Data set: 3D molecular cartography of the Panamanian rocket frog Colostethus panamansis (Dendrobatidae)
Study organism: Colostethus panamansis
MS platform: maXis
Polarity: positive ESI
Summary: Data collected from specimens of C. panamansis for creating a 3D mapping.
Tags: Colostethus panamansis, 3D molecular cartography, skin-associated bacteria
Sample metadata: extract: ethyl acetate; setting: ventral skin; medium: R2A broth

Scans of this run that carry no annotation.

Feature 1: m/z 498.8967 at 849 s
158.963	90
159.965	6
182.025	4
226.951	100
227.952	6
228.958	4
246.062	5
247.984	11
248.997	5
251.031	3
292.134	3
297.011	6
302.977	3
330.966	4
350.228	4
364.183	3
411.244	4
497.333	4

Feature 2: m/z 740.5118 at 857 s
120.967	40
121.100	7
138.978	6
145.995	8
164.008	100
216.921	8
226.950	7
239.235	7
265.252	11
577.521	68
578.516	39
599.498	76
600.509	23
603.533	91
697.479	59
698.482	17
738.497	8
740.522	69

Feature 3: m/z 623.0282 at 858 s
290.937	5
331.957	5
333.943	5
353.957	6
393.971	17
395.970	9
411.979	4
413.978	4
415.967	7
416.950	5
455.987	12
475.995	19
477.004	5
477.989	28
540.006	70
541.007	10
558.017	39
623.031	100

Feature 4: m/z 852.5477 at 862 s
96.046	6
127.147	4
135.115	5
152.072	7
204.087	4
220.034	6
239.239	6
350.181	4
353.151	5
460.175	4
542.249	4
549.488	100
550.489	21
551.492	15
554.758	4
718.528	5
765.466	4
817.540	4

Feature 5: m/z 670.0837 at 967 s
112.050	9
136.061	14
140.072	8
152.056	100
199.075	9
220.096	9
438.142	10
476.933	8
494.745	11
497.235	7
499.983	8
506.527	8
556.603	8
602.575	8
603.950	9
622.025	56
623.025	18
666.677	7

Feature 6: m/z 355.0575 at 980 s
123.050	7
129.101	16
136.044	7
136.061	21
144.064	8
152.056	100
153.038	13
175.103	10
176.999	13
187.108	7
193.105	7
217.004	8
222.048	7
225.125	10
234.160	7
270.935	9
273.142	15
276.111	9

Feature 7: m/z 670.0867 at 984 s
112.053	21
136.060	10
149.027	9
152.058	100
153.056	16
258.120	8
456.025	8
489.156	13
496.454	8
504.841	10
516.732	9
527.916	8
536.749	8
581.234	9
597.969	8
622.023	63
623.022	20
632.840	11

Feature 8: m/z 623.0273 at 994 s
289.944	7
290.927	5
331.953	11
351.960	8
353.954	5
373.965	5
393.970	22
413.976	12
415.973	13
455.987	17
457.987	5
475.994	20
477.990	35
478.989	5
540.006	82
541.009	10
558.016	30
623.032	100

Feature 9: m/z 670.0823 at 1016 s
111.041	7
112.051	24
142.043	7
142.941	7
152.056	100
153.038	7
226.080	6
230.101	7
413.973	7
420.081	16
476.653	6
500.224	10
518.053	8
622.027	69
623.027	14
623.079	7
624.023	10
626.958	8

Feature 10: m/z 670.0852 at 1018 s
112.050	20
113.053	6
135.033	7
152.057	100
153.061	19
306.048	8
309.033	10
380.993	8
420.091	10
433.180	8
452.862	10
453.123	7
456.970	7
536.156	9
606.293	7
622.026	69
623.027	10
635.057	7

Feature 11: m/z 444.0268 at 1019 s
112.052	11
152.056	100
153.039	13
174.017	6
175.116	6
191.067	6
195.980	6
204.063	7
219.073	6
227.108	6
250.135	7
264.922	7
265.162	7
330.060	7
372.209	8
377.683	7
378.774	8
428.202	7

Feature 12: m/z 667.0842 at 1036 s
109.027	7
112.052	11
142.934	10
152.056	59
153.061	10
162.076	7
191.054	8
227.064	8
268.047	7
280.040	7
308.134	7
326.068	7
476.001	9
539.482	10
540.004	13
558.017	9
622.034	100
623.040	10

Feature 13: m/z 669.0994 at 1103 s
112.049	29
136.075	18
152.057	100
153.058	22
176.995	13
226.083	11
244.108	11
256.104	10
256.978	10
396.128	11
420.079	11
437.141	8
568.204	9
619.933	8
622.029	87
623.031	15
624.054	11
655.329	9

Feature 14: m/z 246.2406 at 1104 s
107.085	4
109.008	7
113.008	7
124.082	5
126.077	6
127.032	8
135.045	4
149.109	5
158.067	6
159.045	4
161.120	6
176.986	6
189.162	5
198.127	4
202.216	7
228.235	14
246.241	100

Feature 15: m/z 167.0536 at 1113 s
103.051	28
124.037	25
134.026	35
139.119	28
149.045	40
151.030	100

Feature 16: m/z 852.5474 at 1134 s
111.082	7
111.115	10
188.088	16
219.204	7
220.045	8
250.029	8
262.234	6
268.071	8
288.198	7
301.112	13
344.155	7
494.195	7
534.212	6
549.484	100
550.494	36
551.517	12
552.498	9
768.528	9

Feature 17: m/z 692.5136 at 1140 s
95.088	5
109.098	11
111.111	5
174.972	5
227.067	4
239.239	5
253.190	5
282.275	5
302.135	4
313.273	7
314.278	6
369.187	4
549.493	27
550.492	23
551.500	100
552.503	33
553.514	11
622.029	5

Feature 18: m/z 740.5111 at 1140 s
95.084	6
111.115	5
120.965	7
135.114	4
149.129	6
164.010	15
239.240	10
265.256	7
308.288	6
339.287	7
577.514	16
578.520	4
597.288	4
599.500	16
601.517	6
603.535	100
697.488	6
740.516	14

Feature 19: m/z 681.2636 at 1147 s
164.923	6
174.967	6
209.084	6
220.104	5
237.156	6
269.107	5
287.146	9
313.271	6
335.213	7
347.126	7
369.216	8
388.163	6
537.482	7
545.279	9
591.279	23
622.031	5
635.267	6
681.270	100

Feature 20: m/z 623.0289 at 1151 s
269.940	4
289.942	6
291.936	4
331.954	11
333.949	4
351.959	8
353.954	4
393.969	19
413.977	14
415.970	9
455.984	16
457.985	4
475.992	17
477.988	36
540.003	73
541.007	11
558.014	30
623.031	100

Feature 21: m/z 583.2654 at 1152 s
120.076	8
166.087	6
173.055	7
173.073	6
203.080	6
235.108	5
245.087	11
265.083	5
281.121	7
289.166	5
299.254	5
310.315	5
317.193	5
325.219	5
419.986	6
537.258	7
558.018	9
583.272	100

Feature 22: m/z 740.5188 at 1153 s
109.100	4
120.967	19
135.109	5
155.012	4
164.006	27
239.241	4
265.252	22
308.291	14
339.286	5
577.514	22
578.527	18
599.503	20
601.515	5
603.534	100
604.531	6
697.477	22
698.485	7
740.517	23

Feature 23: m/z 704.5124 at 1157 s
121.099	7
132.104	8
135.116	10
151.145	9
164.917	7
184.024	7
237.159	7
285.032	7
295.307	7
299.059	8
327.279	7
370.314	8
549.486	12
561.481	7
563.500	100
564.501	38
565.507	23
665.896	7

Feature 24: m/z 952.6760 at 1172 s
127.039	7
145.053	8
163.058	4
261.246	4
267.113	4
299.260	100
300.262	13
369.334	71
370.336	14
371.342	4
440.342	4
453.178	4
593.549	72
594.554	41
595.559	12
599.496	3
620.467	4
762.495	4

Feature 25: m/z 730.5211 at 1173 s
111.081	10
127.109	7
135.114	7
138.065	9
151.155	7
164.009	7
184.101	7
203.128	8
237.203	7
280.263	11
294.278	12
461.041	8
589.522	100
590.529	38
591.528	25
592.538	15
622.259	7
695.559	7

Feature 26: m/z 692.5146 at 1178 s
97.102	3
109.100	5
123.118	2
239.235	9
240.243	3
251.123	3
275.014	2
280.261	3
282.277	10
313.271	12
319.293	3
360.680	3
414.147	2
549.486	26
550.489	10
551.500	100
552.504	45
553.503	6

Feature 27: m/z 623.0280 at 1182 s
125.991	5
289.941	5
331.952	12
333.944	7
351.958	10
353.953	7
393.969	17
413.977	16
415.971	13
455.985	18
457.980	9
475.991	24
477.988	39
540.006	97
541.008	11
558.015	31
559.022	6
623.031	100

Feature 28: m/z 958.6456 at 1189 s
145.084	5
184.165	6
233.093	5
281.091	5
299.265	12
300.262	7
369.334	5
370.342	6
371.338	7
468.005	5
554.023	5
557.190	5
593.552	5
594.559	11
595.549	10
645.342	13
885.467	5
958.655	100

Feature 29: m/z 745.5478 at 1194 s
95.086	4
96.088	3
114.100	3
164.007	3
173.081	3
247.240	5
265.247	9
266.247	3
308.295	6
339.283	6
340.283	3
600.503	3
603.531	100
604.534	43
605.544	11
606.546	2
659.254	2
742.530	3

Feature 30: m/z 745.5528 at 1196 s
95.081	5
107.084	4
121.103	4
149.130	10
164.006	3
247.244	5
265.252	8
266.254	4
308.288	6
339.300	5
340.283	4
341.284	3
603.534	100
604.536	40
605.539	12
606.550	4
741.540	3
742.491	4

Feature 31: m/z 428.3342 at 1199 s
107.087	40
118.074	72
126.087	41
128.072	44
133.102	41
167.114	46
174.072	44
203.088	49
223.122	43
277.202	44
282.275	43
298.162	100
306.997	42
319.300	61
323.174	42
371.178	62
386.147	41
426.265	49

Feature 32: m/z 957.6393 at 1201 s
150.961	4
299.255	4
327.124	4
365.110	4
369.335	11
370.336	7
417.242	4
440.113	5
593.554	11
594.536	11
595.570	9
637.320	4
645.350	13
646.354	8
709.581	5
762.537	4
773.962	5
957.646	100

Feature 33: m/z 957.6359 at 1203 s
299.248	9
299.269	10
300.257	10
329.157	5
361.013	5
369.328	14
370.343	7
371.163	5
371.334	5
427.130	5
543.071	5
594.550	15
596.118	5
645.345	5
646.340	7
704.029	5
715.416	5
957.649	100

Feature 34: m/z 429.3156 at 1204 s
96.928	4
107.083	4
112.114	4
130.086	3
137.072	5
178.087	4
253.036	3
283.124	3
298.172	6
307.147	3
331.134	3
347.270	3
357.010	3
381.289	3
382.243	5
387.210	3
427.298	11
429.317	100

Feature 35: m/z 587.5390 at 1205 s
131.004	67
133.082	67
138.905	67
146.030	99
150.066	89
173.018	72
193.077	79
217.105	75
238.956	82
248.991	65
275.126	78
288.157	87
292.246	64
293.142	80
305.259	88
337.160	68
413.929	76
558.009	100

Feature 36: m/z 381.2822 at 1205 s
125.099	6
126.091	12
150.091	6
178.119	8
180.105	13
195.026	7
206.120	15
225.158	36
234.111	29
236.131	10
239.177	7
262.169	6
265.161	7
279.170	12
291.172	56
336.233	61
337.230	18
381.287	100

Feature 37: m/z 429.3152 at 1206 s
109.074	4
121.110	4
130.129	3
158.965	6
192.920	4
251.039	4
281.170	3
282.984	3
284.102	3
291.122	3
298.162	6
302.293	3
352.990	3
371.168	6
381.199	4
382.213	4
427.303	17
429.319	100

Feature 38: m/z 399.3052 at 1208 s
101.060	6
156.136	7
176.063	7
178.074	4
191.112	4
194.084	4
223.085	8
240.173	4
248.974	4
291.169	5
336.233	13
337.251	8
343.222	5
363.059	5
373.133	4
395.087	5
397.304	5
399.308	100

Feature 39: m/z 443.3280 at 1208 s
154.968	19
164.993	36
175.036	31
178.090	31
196.076	19
203.144	22
209.120	29
210.153	26
241.119	18
251.030	24
298.153	20
304.988	25
315.196	32
355.108	20
385.154	21
399.238	55
410.403	23
441.325	100

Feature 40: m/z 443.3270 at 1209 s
101.073	82
117.987	43
131.005	82
138.070	35
143.086	32
164.994	71
167.051	38
176.069	63
179.070	34
251.032	50
257.025	45
265.109	59
332.129	33
333.151	38
349.241	36
363.265	36
382.229	33
441.315	100

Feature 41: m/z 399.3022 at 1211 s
126.094	5
129.983	6
148.033	5
153.880	5
154.963	5
181.083	6
214.980	5
233.287	6
255.999	5
273.025	6
292.174	7
293.174	6
304.226	5
336.235	16
343.965	5
376.200	5
397.294	14
399.308	100

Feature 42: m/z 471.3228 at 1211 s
123.117	4
132.986	5
134.021	6
158.965	4
159.091	4
203.030	5
218.076	6
253.141	5
287.188	4
343.227	4
345.241	6
356.110	4
403.020	5
405.175	4
413.210	4
469.280	4
469.363	4
471.328	100

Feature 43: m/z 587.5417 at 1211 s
138.065	24
141.105	26
158.965	36
200.956	50
225.048	25
235.104	24
251.035	100
273.948	29
283.987	23
287.162	26
318.985	22
329.102	24
365.154	27
447.311	24
553.869	24
583.525	23
584.285	24
585.511	23

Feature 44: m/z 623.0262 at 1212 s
158.963	10
216.922	29
226.953	36
269.932	6
289.940	7
331.952	13
333.954	8
373.976	6
393.966	11
413.978	9
415.972	13
455.992	13
475.997	12
477.986	29
540.003	86
541.003	9
558.015	25
623.032	100

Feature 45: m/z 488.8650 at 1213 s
100.964	6
147.003	8
148.936	10
158.967	33
186.975	6
197.954	6
216.921	37
217.927	5
218.919	6
226.954	21
228.059	5
244.132	5
363.173	5
419.008	5
459.210	5
486.345	6
486.386	9
487.359	100

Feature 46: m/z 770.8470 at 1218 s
158.964	14
200.950	2
226.952	100
227.956	4
294.938	7
362.926	19
430.912	15

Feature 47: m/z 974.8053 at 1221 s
158.964	10
226.951	100
227.956	4
251.035	3
294.935	8
300.976	3
362.927	64
363.930	3
430.913	60
431.908	4
432.930	3
498.905	20
499.912	4
566.886	23
567.894	2
634.882	7
702.850	7
770.848	4

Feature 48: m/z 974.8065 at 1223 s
158.963	17
200.950	5
226.951	100
294.941	17
362.928	70
377.237	5
404.929	3
430.915	93
431.909	5
432.918	4
446.894	5
498.902	31
500.895	4
564.964	4
566.891	24
567.887	5
634.881	11
702.864	6

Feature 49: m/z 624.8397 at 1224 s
158.964	3
216.922	7
218.918	3
226.951	11
393.968	3
413.983	3
455.989	2
477.992	5
540.003	12
541.013	3
558.013	4
622.028	100
623.033	18

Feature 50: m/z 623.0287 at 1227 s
158.964	10
216.924	8
226.951	25
274.931	5
289.949	7
331.948	9
393.971	19
413.979	9
415.975	11
455.987	10
457.981	6
475.990	18
477.990	22
540.006	69
541.018	14
558.012	29
559.019	6
623.032	100

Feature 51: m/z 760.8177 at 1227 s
167.979	14
185.986	10
200.951	8
216.920	22
217.924	9
218.921	36
226.951	100
294.934	11
301.213	9
336.927	15
352.896	14
362.922	11
384.224	8
402.955	9
420.893	17
422.879	9
430.921	12
692.522	11

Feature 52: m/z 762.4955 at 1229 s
140.071	9
156.945	6
165.004	6
167.976	11
216.923	29
218.922	12
226.951	34
228.957	6
236.995	7
248.878	7
294.937	10
354.903	7
420.886	7
506.260	7
603.538	10
625.506	16
723.473	7
762.500	100

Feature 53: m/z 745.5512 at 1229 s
95.087	5
135.003	7
135.115	8
136.122	4
164.014	6
191.178	5
200.954	8
226.955	5
247.239	7
265.251	13
308.295	12
339.289	5
578.533	5
600.498	6
603.532	100
604.542	53
605.556	5
742.550	5

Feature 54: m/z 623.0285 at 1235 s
289.943	6
331.955	11
333.950	4
351.958	9
373.961	6
393.969	19
413.974	13
415.970	10
416.956	4
455.984	20
457.984	6
475.994	20
477.988	29
478.979	4
540.002	80
541.009	11
558.011	24
623.030	100

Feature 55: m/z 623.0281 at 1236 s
269.936	5
287.945	4
289.944	6
331.953	13
351.959	5
393.972	19
413.975	12
415.969	12
455.987	18
457.982	6
475.991	13
477.988	27
478.986	4
540.007	87
541.006	13
558.015	24
623.032	100
